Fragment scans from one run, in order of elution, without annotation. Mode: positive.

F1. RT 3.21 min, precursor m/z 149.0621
intense, >50%: 149.0595
moderate, 15-50%: 105.0335
faint, <15%: 106.0368; 112.0077; 130.0068; 132.0877

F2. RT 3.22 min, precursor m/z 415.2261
intense, >50%: 233.0777
moderate, 15-50%: 234.0802; 177.1123
faint, <15%: 167.0704; 133.0858; 124.0785; 199.1241; 205.1371; 221.1464; 263.1675; 164.1082; 283.1768; 143.8572; 155.1022

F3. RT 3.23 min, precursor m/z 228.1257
intense, >50%: 149.0594
moderate, 15-50%: 105.0342; 150.0628
faint, <15%: 123.0794; 152.1156; 103.0801; 109.1041; 153.1349; 114.9664; 145.9295; 197.0108; 211.0892; 98.9837; 113.9624

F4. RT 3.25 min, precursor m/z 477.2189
intense, >50%: 297.1491; 279.1356
faint, <15%: 223.0759; 345.1520; 199.0754; 233.0928; 298.1515; 315.1562; 461.1630; 127.0396; 213.0878; 346.2115; 405.1820; 237.0892

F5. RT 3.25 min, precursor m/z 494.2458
intense, >50%: 151.0399
moderate, 15-50%: 313.0919; 297.1494; 279.1368; 169.0515; 185.0811; 295.0787
faint, <15%: 315.1577; 154.0638; 153.0594; 298.1486; 115.0559; 443.9807; 148.1208

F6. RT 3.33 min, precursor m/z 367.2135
intense, >50%: 367.2098; 365.1362
moderate, 15-50%: 309.1660; 365.1976; 251.1261
faint, <15%: 293.1439; 291.1583; 112.9756; 203.1129; 320.2352; 215.0914; 365.2401; 287.2169; 147.0459

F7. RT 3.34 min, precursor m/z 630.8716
intense, >50%: 628.8851; 133.0875; 620.3726; 622.8488; 622.3417; 619.8633; 628.3790; 437.2320; 623.3391; 438.2440; 349.1776; 465.2939
moderate, 15-50%: 426.2570; 617.6903

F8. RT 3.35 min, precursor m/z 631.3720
intense, >50%: 628.8815; 628.3746; 133.0846; 207.1342
moderate, 15-50%: 620.3740; 622.3388; 619.8629; 337.1239; 481.2627; 622.8499; 629.3845; 123.0794; 179.0741; 573.3868

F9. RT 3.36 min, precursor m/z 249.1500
intense, >50%: 230.0576; 160.0583; 123.9433; 150.9726; 231.0974; 125.0191; 131.9756; 159.1190; 177.0922; 247.1321; 177.0604; 180.0518; 228.0579; 229.1040

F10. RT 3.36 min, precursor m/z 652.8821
intense, >50%: 651.0150; 651.3578; 650.6866; 337.1386
moderate, 15-50%: 120.0796; 650.3965; 219.1435; 133.0869; 247.1408; 641.8929; 650.9029; 243.1216; 644.3661; 437.2368

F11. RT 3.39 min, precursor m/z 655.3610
intense, >50%: 655.3552
moderate, 15-50%: 653.3762; 652.8688; 133.0861
faint, <15%: 493.1187; 455.1642; 123.0485; 438.2478; 651.3475; 223.1445; 649.2726; 248.1466; 338.6989; 322.1698

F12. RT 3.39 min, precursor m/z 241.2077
intense, >50%: 239.0867; 123.1181; 201.1111; 221.1053; 220.0957; 239.1268; 189.0641; 163.0783
moderate, 15-50%: 128.0494; 205.1238; 228.0580; 107.9608; 153.0882; 163.1113

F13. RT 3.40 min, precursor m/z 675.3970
intense, >50%: 672.4157; 673.4205; 133.0872; 663.8970
moderate, 15-50%: 177.1108; 481.2637; 393.2074; 181.0491; 305.1584; 365.1386; 666.8842; 672.9095; 137.0629; 419.2289

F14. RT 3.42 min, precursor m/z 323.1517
intense, >50%: 321.2179; 321.1217; 303.0740; 321.1658; 285.2797; 200.1514; 201.1315; 103.0519; 139.1228; 123.0795; 179.1088; 207.1620; 285.1518; 153.0858

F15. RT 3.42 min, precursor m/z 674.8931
intense, >50%: 674.8859
moderate, 15-50%: 175.0964; 672.4191; 137.0599; 239.1516; 181.0492; 663.9015; 251.1729; 666.3749; 585.7448; 339.1530; 482.2612; 133.0835; 305.1541

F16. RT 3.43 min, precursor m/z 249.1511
intense, >50%: 190.0000; 233.1241
moderate, 15-50%: 228.0793; 247.1267; 147.0318; 144.1077; 229.0958; 168.0900; 133.1042; 201.1373; 97.0627; 131.0547; 191.9978; 233.2638

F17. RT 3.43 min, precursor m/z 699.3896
intense, >50%: 699.3829; 696.8998; 697.4070
moderate, 15-50%: 696.3686; 221.1164; 688.3840; 343.0991; 695.4124
faint, <15%: 688.8983; 181.0472; 525.2832; 580.8381; 695.8141; 504.7765

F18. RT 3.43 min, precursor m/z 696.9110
intense, >50%: 694.4183; 694.9227
moderate, 15-50%: 133.0848; 688.3931; 688.8923; 393.2110; 685.9033; 686.4065; 367.2055; 609.3127; 324.1646; 567.7409; 621.2587; 351.2263

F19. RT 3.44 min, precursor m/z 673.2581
intense, >50%: 181.0492
moderate, 15-50%: 343.1028; 199.0594; 182.0524
faint, <15%: 331.1565; 314.0924; 344.1057; 137.0972; 325.0983; 151.0975; 153.0569; 155.0675; 140.0474; 655.3813

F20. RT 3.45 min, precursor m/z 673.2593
intense, >50%: 151.0397; 313.0919
moderate, 15-50%: 327.1601; 181.0487; 343.1043; 153.0564
faint, <15%: 314.0924; 331.1532; 169.0513; 439.1741; 109.0253; 137.0591; 297.1125; 182.0548

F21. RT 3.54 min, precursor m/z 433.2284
intense, >50%: 307.1688
moderate, 15-50%: 107.0495; 361.1769; 349.1765; 308.1710; 131.0503; 187.1115; 305.1518
faint, <15%: 133.0663; 362.1786; 147.0790; 173.0608; 121.0658; 144.0543

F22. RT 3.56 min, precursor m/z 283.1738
intense, >50%: 107.0500
moderate, 15-50%: 281.1461; 189.1270
faint, <15%: 147.0824; 133.0656; 117.0929; 211.0705; 181.0857; 148.0821; 165.0569; 103.0720; 106.8810; 199.0812; 159.1190

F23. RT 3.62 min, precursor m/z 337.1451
intense, >50%: 335.1856; 149.0529; 207.0960
moderate, 15-50%: 235.1163; 237.1143; 317.1011; 135.0862; 227.0892; 303.0806; 114.0940; 121.1001; 171.0359; 223.0923; 335.1490

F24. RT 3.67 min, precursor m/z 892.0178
intense, >50%: 892.0072
moderate, 15-50%: 292.1325; 136.0766; 169.1329
faint, <15%: 681.9301; 490.2314; 227.1074; 421.1737; 575.3358; 211.1397; 519.2526; 210.2352; 562.1832; 564.3490

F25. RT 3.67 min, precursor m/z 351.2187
intense, >50%: 349.1994
moderate, 15-50%: 123.0442; 165.0851; 101.0615; 109.9906; 157.0893; 292.0791; 122.1043; 160.0534; 209.0750; 249.0757; 333.2257; 183.1087; 213.1016

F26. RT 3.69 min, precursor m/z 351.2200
intense, >50%: 351.2153
moderate, 15-50%: 349.2000
faint, <15%: 290.0483; 349.1654; 195.1058; 145.0974; 153.0169; 199.1478; 187.1092; 248.1164; 251.1580; 260.0856; 181.0944; 183.0952

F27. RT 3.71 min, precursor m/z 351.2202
intense, >50%: 349.1963
moderate, 15-50%: 349.1615
faint, <15%: 217.0788; 167.0708; 264.0994; 95.0808; 97.0665; 119.0828; 138.9166; 187.0712; 211.1298; 239.0502; 145.1022; 165.0852

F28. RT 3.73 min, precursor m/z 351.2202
intense, >50%: 349.1980
moderate, 15-50%: 349.1572
faint, <15%: 293.1845; 300.2253; 159.0866; 311.1711; 165.1311; 192.1136; 233.1210; 175.1479; 212.1363; 283.1646; 314.1734; 211.1338

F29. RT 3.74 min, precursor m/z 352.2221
intense, >50%: 350.2010; 211.1326; 133.1014; 312.1012; 239.0718; 146.1050; 157.0993; 315.1115; 117.0650
moderate, 15-50%: 249.1479; 97.9913; 192.1164; 304.2069; 312.1925

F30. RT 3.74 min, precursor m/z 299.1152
intense, >50%: 257.2472; 281.1731
moderate, 15-50%: 271.0757; 297.1534; 275.2559; 211.0579; 279.1420; 141.0736; 159.1141; 177.0870; 133.1064; 213.0697; 247.1247; 184.1378

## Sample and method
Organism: Homo sapiens
Instrument: maXis
This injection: material: skin swab
Title: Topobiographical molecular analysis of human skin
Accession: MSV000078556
